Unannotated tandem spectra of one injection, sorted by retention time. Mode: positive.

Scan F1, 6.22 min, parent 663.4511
> 184.0491 100
> 551.3207 32
> 185.0502 30
> 495.2559 28
> 496.2616 16
> 608.3777 15
> 607.3823 14
> 552.3272 13
> 331.1751 12
> 113.1016 11
> 663.4488 11
> 186.0590 11
> 425.3519 10
> 589.1942 9
> 443.2314 9
> 212.0814 8
> 209.0838 8
> 496.3094 8

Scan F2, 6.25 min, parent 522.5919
> 522.5895 100
> 97.0310 15
> 149.0439 14
> 242.2548 13
> 198.0251 13
> 265.1566 12
> 270.2995 12
> 154.9835 11
> 206.0362 11
> 322.1851 11
> 184.0555 11
> 371.1126 10
> 520.5837 10
> 166.0583 10
> 237.0902 10
> 241.0341 10
> 282.2544 10
> 256.2491 10

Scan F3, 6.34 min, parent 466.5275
> 466.5281 100
> 270.2971 7
> 259.0031 5
> 83.0508 5
> 79.0175 4
> 464.5034 4
> 97.0643 4
> 463.9294 4
> 95.0510 4
> 295.3010 4
> 214.2353 4
> 242.2659 4
> 180.0619 4
> 268.2410 3
> 121.0680 3
> 244.2828 3
> 442.8090 3
> 112.9684 3

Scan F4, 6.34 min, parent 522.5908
> 522.5887 100
> 184.0522 15
> 85.0619 13
> 252.2423 13
> 154.9835 13
> 145.0536 11
> 465.2235 11
> 337.1022 11
> 214.1422 11
> 520.4169 11
> 104.0711 10
> 123.0871 10
> 519.3494 10
> 265.2603 9
> 321.1868 9
> 383.2277 9
> 520.3420 9
> 89.0192 8

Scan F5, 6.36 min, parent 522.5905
> 522.5934 100
> 133.0539 17
> 184.0501 14
> 265.1924 9
> 520.5783 8
> 507.4494 7
> 154.0617 7
> 343.1813 7
> 105.0349 6
> 135.0869 6
> 520.3694 6
> 334.8976 6
> 286.0717 6
> 337.0950 6
> 271.1240 6
> 371.1512 6
> 319.2694 6
> 514.7435 6

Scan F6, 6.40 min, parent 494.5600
> 494.5592 100
> 270.3005 6
> 242.2649 4
> 492.5497 3
> 271.3032 2
> 99.0889 2
> 184.0518 2
> 478.4805 2
> 411.2845 2
> 242.2148 2
> 85.0619 2
> 137.0677 2
> 267.1548 2
> 319.1274 1
> 98.0622 1
> 158.1607 1
> 485.5816 1
> 245.1787 1

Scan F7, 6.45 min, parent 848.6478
> 184.0500 100
> 575.4953 19
> 185.0540 16
> 846.6279 13
> 494.5595 11
> 787.5385 10
> 145.9075 9
> 551.5139 8
> 663.5061 8
> 792.5709 8
> 146.9711 7
> 98.9485 7
> 144.8623 7
> 832.6377 7
> 844.6180 7
> 420.3775 7
> 665.5969 7
> 264.2481 7

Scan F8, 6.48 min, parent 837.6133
> 184.0500 100
> 185.0549 13
> 775.5039 12
> 146.9538 12
> 494.5610 11
> 834.5840 10
> 577.5085 9
> 653.5510 9
> 782.5771 8
> 650.5221 8
> 575.4955 7
> 652.5829 7
> 361.2598 7
> 833.5840 7
> 651.5174 6
> 835.6027 6
> 834.6265 6
> 740.8643 6

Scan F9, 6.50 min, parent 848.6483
> 184.0498 100
> 848.6528 14
> 782.5582 12
> 780.5414 8
> 735.5710 7
> 575.4966 7
> 724.5173 6
> 846.6213 6
> 125.1029 6
> 785.5406 6
> 259.1761 5
> 542.4787 5
> 297.1283 5
> 599.5079 5
> 791.5694 5
> 110.9780 5
> 189.0954 5
> 723.4689 5

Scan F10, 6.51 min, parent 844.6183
> 184.0495 100
> 783.5203 17
> 842.6078 15
> 146.9528 13
> 844.6289 10
> 789.5674 9
> 186.0580 9
> 808.0022 9
> 659.5176 9
> 599.4835 8
> 781.5579 8
> 366.3755 7
> 98.0682 7
> 86.0553 7
> 180.0861 7
> 181.1148 7
> 783.5609 6
> 111.0806 6

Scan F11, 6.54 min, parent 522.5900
> 522.5915 100
> 266.2660 8
> 117.0370 6
> 270.2655 6
> 251.0659 6
> 285.2751 6
> 162.9878 6
> 447.3089 6
> 98.9523 5
> 248.1855 5
> 180.1555 5
> 263.2662 5
> 95.0490 5
> 412.0950 5
> 240.2600 5
> 361.9480 5
> 482.7380 5
> 254.2323 5

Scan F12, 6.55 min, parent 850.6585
> 184.0505 100
> 185.0536 20
> 782.5812 12
> 808.0065 11
> 780.5668 10
> 847.6571 10
> 848.6440 9
> 575.5031 9
> 178.0214 9
> 790.5719 9
> 789.5023 8
> 87.0098 7
> 135.8829 7
> 533.3093 7
> 783.5712 7
> 367.2395 6
> 781.5446 6
> 86.0552 6

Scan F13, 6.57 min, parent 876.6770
> 184.0497 100
> 601.5158 22
> 185.0602 21
> 603.5253 16
> 573.4735 14
> 599.5157 14
> 806.5637 14
> 600.4959 12
> 876.6781 11
> 449.3884 11
> 602.5081 11
> 283.9906 11
> 615.5590 10
> 327.2831 10
> 94.9715 10
> 341.2981 10
> 569.9941 10
> 757.5406 10

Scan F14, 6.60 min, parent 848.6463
> 184.0503 100
> 185.0527 21
> 783.5688 18
> 494.5522 14
> 848.6526 11
> 789.5768 11
> 844.6492 10
> 710.9844 10
> 846.6232 9
> 184.0889 9
> 532.3690 9
> 807.9940 9
> 146.9492 8
> 466.5611 8
> 81.9057 8
> 155.0430 8
> 665.4938 8
> 723.5077 8

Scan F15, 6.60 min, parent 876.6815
> 184.0502 100
> 601.5152 51
> 806.5576 34
> 559.4974 20
> 602.5317 16
> 185.0533 15
> 532.4974 15
> 278.1281 14
> 247.8945 13
> 301.0581 13
> 666.4891 13
> 817.5284 13
> 313.2557 12
> 264.2479 12
> 562.2562 12
> 146.9530 12
> 820.6461 12
> 821.6339 12

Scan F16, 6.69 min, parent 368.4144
> 368.4142 100
> 324.3120 11
> 149.1055 10
> 147.0889 10
> 124.0887 9
> 123.0851 9
> 211.1908 8
> 173.1060 7
> 270.1562 7
> 109.0696 7
> 135.0856 7
> 201.1375 7
> 184.0540 7
> 180.0409 6
> 266.1130 6
> 271.1570 6
> 163.1176 6
> 205.1757 6

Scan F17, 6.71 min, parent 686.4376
> 184.0510 100
> 686.4377 65
> 339.2816 18
> 683.5123 11
> 609.4003 9
> 183.9515 8
> 86.0572 8
> 183.9191 8
> 287.1826 7
> 499.2746 7
> 649.6563 7
> 91.0326 7
> 98.9544 7
> 434.1304 7
> 552.3339 7
> 124.9673 7
> 429.2935 7
> 142.9779 7

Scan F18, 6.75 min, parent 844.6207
> 184.0504 100
> 842.6158 14
> 780.5382 13
> 466.5231 11
> 784.5389 11
> 783.5303 11
> 179.0975 10
> 787.5537 10
> 146.9514 9
> 844.6294 8
> 785.5691 8
> 840.5870 8
> 494.5468 8
> 841.5830 7
> 97.0665 7
> 145.0779 7
> 292.1228 7
> 658.5254 7

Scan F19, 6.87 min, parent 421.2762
> 251.0647 100
> 252.0657 20
> 350.1893 13
> 308.1404 13
> 309.1426 12
> 292.1158 10
> 421.2771 10
> 249.0639 7
> 250.0665 7
> 197.0585 6
> 334.1635 6
> 266.0984 6
> 133.0540 6
> 307.1182 6
> 321.1160 6
> 223.0662 6
> 239.0668 6
> 235.0657 6

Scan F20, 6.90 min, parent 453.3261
> 187.0152 100
> 242.2641 23
> 293.9769 18
> 339.0797 17
> 188.0097 15
> 451.2107 14
> 228.2459 14
> 285.6917 14
> 436.4773 14
> 451.1051 13
> 453.3278 13
> 246.0977 13
> 451.2403 13
> 330.0690 13
> 119.0179 13
> 352.2035 13
> 258.0695 12
> 333.3639 12

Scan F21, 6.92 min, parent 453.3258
> 187.0135 100
> 205.0236 20
> 453.3227 17
> 188.1438 16
> 311.3234 15
> 386.0857 14
> 440.1191 14
> 226.2308 13
> 213.2151 13
> 451.0842 12
> 210.1230 12
> 350.2774 11
> 112.9663 11
> 164.0914 11
> 195.0567 11
> 109.0632 11
> 451.4897 11
> 63.9747 10

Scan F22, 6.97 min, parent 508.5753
> 508.5747 100
> 284.2894 15
> 506.5584 14
> 89.0194 12
> 256.2525 12
> 270.3011 12
> 492.5464 10
> 133.0587 10
> 381.3432 10
> 493.5502 10
> 506.6183 10
> 182.1600 9
> 253.2479 9
> 282.2948 9
> 280.1314 9
> 249.1579 9
> 429.3185 9
> 503.7924 9

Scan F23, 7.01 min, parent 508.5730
> 508.5748 100
> 506.5519 10
> 76.0684 8
> 329.1850 8
> 407.7002 7
> 373.2069 7
> 464.5080 7
> 490.2362 7
> 256.2844 7
> 294.8743 7
> 327.1898 7
> 487.8095 7
> 111.0848 6
> 254.2340 6
> 310.3001 6
> 296.3235 6
> 269.2320 6
> 242.2674 6

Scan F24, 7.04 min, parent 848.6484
> 184.0514 100
> 846.6264 19
> 848.6442 17
> 790.5704 17
> 146.9549 15
> 600.5011 14
> 731.5045 14
> 185.0514 12
> 723.5016 11
> 845.6367 11
> 845.5818 11
> 782.5632 11
> 788.5525 11
> 789.5753 10
> 791.5844 10
> 655.4647 10
> 787.5569 10
> 783.5555 9

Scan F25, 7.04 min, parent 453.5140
> 453.5150 100
> 283.3044 43
> 187.0136 41
> 338.3701 26
> 107.0149 25
> 444.1698 25
> 181.0398 24
> 184.0457 22
> 451.4602 22
> 228.2508 22
> 119.0507 20
> 446.1747 20
> 246.0804 20
> 129.0794 19
> 244.2426 19
> 257.2879 18
> 317.1594 18
> 412.2002 18

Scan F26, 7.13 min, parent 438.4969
> 438.4943 100
> 256.2367 14
> 355.3636 12
> 436.2120 12
> 186.2181 12
> 424.2297 11
> 412.3860 10
> 121.0681 10
> 363.2051 10
> 242.2687 10
> 123.0894 10
> 358.6503 10
> 293.2550 9
> 210.0540 9
> 436.3407 9
> 94.0282 9
> 331.1284 8
> 250.8961 8

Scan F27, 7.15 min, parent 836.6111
> 184.0504 100
> 836.6099 27
> 833.5768 16
> 832.5888 14
> 185.0530 12
> 649.5101 11
> 146.9532 11
> 773.4927 10
> 162.9269 9
> 651.5303 8
> 834.5060 8
> 781.5187 8
> 777.5370 8
> 761.5895 7
> 653.5491 7
> 650.5156 6
> 652.5894 6
> 833.6811 6

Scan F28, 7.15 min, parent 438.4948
> 438.4934 100
> 164.1958 11
> 225.0839 10
> 326.0578 9
> 156.1094 8
> 193.0301 8
> 271.1634 8
> 179.1161 7
> 155.9852 7
> 347.1738 7
> 214.2288 6
> 242.2617 6
> 340.1642 6
> 95.0510 6
> 210.1057 6
> 135.0129 6
> 279.1037 6
> 308.2791 6

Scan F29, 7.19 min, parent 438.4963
> 438.4956 100
> 113.1041 4
> 65.9225 4
> 311.1278 4
> 215.2323 3
> 230.2290 3
> 336.3589 3
> 331.8023 3
> 284.1623 3
> 214.2313 3
> 85.0658 3
> 284.1120 3
> 436.4330 3
> 227.1743 3
> 185.0130 3
> 89.0195 3
> 401.2083 3
> 242.2608 2

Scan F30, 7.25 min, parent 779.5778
> 184.0501 100
> 723.4910 54
> 385.2607 27
> 637.5482 21
> 146.9552 18
> 599.4964 15
> 776.5501 14
> 639.5634 14
> 390.2639 14
> 721.4662 13
> 387.2777 12
> 392.2799 12
> 393.2840 12
> 361.2621 12
> 389.2938 11
> 420.3169 11
> 363.2787 11
> 775.6374 9

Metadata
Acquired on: maXis
Study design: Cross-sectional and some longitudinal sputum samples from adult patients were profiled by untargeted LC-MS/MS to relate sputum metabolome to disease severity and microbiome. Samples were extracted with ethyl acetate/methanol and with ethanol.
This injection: run type: blank; method: C18 reversed-phase, positive ESI, maXis qTOF
Data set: Cross Sectional CF Sputum Samples
MassIVE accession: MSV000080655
